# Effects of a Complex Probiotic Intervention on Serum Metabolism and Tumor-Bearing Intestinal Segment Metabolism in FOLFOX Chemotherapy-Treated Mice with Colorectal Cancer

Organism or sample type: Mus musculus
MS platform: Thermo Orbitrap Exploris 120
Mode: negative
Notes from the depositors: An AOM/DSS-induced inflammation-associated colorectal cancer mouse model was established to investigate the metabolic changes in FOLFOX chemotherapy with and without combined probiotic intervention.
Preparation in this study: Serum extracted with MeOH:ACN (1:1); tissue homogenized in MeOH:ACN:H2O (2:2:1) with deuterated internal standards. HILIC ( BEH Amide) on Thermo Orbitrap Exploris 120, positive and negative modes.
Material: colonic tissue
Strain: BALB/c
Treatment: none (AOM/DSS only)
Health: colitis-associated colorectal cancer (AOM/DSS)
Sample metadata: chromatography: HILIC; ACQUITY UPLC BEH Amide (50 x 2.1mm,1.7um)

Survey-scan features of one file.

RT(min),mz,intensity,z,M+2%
0.41,811.546,8.7e5,1,-
0.41,220.146,7.7e5,-,-
0.41,123.979,7.7e5,-,-
0.41,422.217,7.0e5,-,-
0.41,169.123,7.0e5,-,-
0.41,421.272,6.9e5,-,-
0.41,832.495,6.6e5,-,-
0.41,195.138,4.8e5,-,-
0.41,380.204,4.2e5,-,-
0.41,339.252,3.8e5,-,-
0.41,309.126,2.7e5,-,-
0.42,379.224,6.8e5,-,-
0.42,265.180,3.3e5,-,-
0.42,398.217,2.9e5,-,-
0.42,831.501,2.2e5,-,-
0.43,243.008,1.1e6,-,-
0.43,241.180,7.6e5,-,-
0.43,221.081,6.4e5,-,-
0.43,208.985,4.9e5,-,-
0.43,167.107,4.9e5,-,-
0.43,97.040,4.8e5,-,-
0.43,187.133,4.0e5,-,-
0.43,282.047,2.9e5,-,-
0.43,561.254,2.0e5,-,-
0.44,243.195,5.8e5,-,-
0.44,423.249,5.5e5,-,-
0.44,641.328,4.5e5,-,-
0.44,393.224,3.5e5,-,-
0.44,396.200,2.2e5,-,-
0.44,76.970,1.7e5,-,-
0.45,155.107,7.2e5,-,-
0.45,302.597,5.9e5,-,-
0.45,134.894,5.4e5,-,-
0.45,517.289,3.1e5,-,-
0.45,536.238,2.6e5,-,-
0.45,119.016,2.5e5,-,-
0.45,255.011,1.9e5,-,-
0.46,213.149,9.9e5,-,-
0.46,267.195,9.8e5,-,-
0.46,115.003,8.3e5,-,-
0.46,494.248,4.4e5,-,-
0.46,112.051,3.7e5,-,-
0.46,240.055,3.6e5,-,-
0.46,510.222,3.1e5,-,-
0.46,615.312,3.1e5,-,-
0.46,173.118,2.9e5,-,-
0.46,209.154,2.7e5,-,-
0.46,219.174,2.5e5,-,-
0.46,142.981,2.2e5,-,-
0.46,391.178,1.9e5,-,-
0.46,160.024,1.7e5,-,-
0.46,161.913,1.4e5,-,-
0.46,96.960,1.4e5,-,-
0.47,313.237,1.2e6,1,-
0.47,172.957,7.9e5,-,-
0.47,207.952,6.9e5,-,-
0.47,154.947,5.8e5,-,-
0.47,215.164,5.0e5,-,-
0.47,395.255,4.5e5,-,-
0.47,194.045,4.2e5,-,-
0.47,130.014,3.4e5,-,-
0.47,333.110,3.2e5,-,-
0.47,254.071,3.2e5,-,-
0.47,119.946,3.0e5,-,-
0.47,245.564,2.9e5,-,-
0.47,101.060,2.9e5,-,-
0.47,360.128,2.5e5,-,-
0.47,225.963,2.5e5,-,-
0.47,898.542,2.1e5,-,-
0.47,295.190,1.4e5,-,-
0.49,129.092,1.0e6,-,-
0.49,209.948,6.9e5,-,-
0.49,158.060,6.2e5,-,-
0.49,455.315,5.0e5,-,-
0.49,381.239,4.8e5,-,-
0.49,199.133,4.3e5,-,-
0.49,101.980,3.0e5,-,-
0.49,223.926,2.9e5,-,-
0.49,126.904,1.2e5,-,-
0.50,412.196,8.2e5,-,-
0.50,225.160,5.8e5,-,-
0.50,285.181,4.9e5,-,-
0.50,532.301,1.7e5,-,-
0.50,203.022,1.6e5,-,-
0.50,551.303,1.3e5,-,-
0.50,133.991,1.3e5,-,-
0.50,202.026,1.1e5,-,-
0.51,125.035,1.1e6,-,-
0.51,349.200,1.0e6,-,-
0.51,83.025,4.7e5,-,-
0.51,273.980,3.1e5,-,-
0.51,197.117,2.1e5,-,-
0.51,381.263,1.9e5,-,-
0.51,158.988,1.2e5,-,-
0.52,135.029,1.1e6,-,-
0.52,309.986,1.1e6,-,-
0.52,273.001,1.0e6,-,-
0.52,599.281,1.0e6,-,-
0.52,239.016,6.3e5,-,-
0.52,254.990,5.1e5,-,-
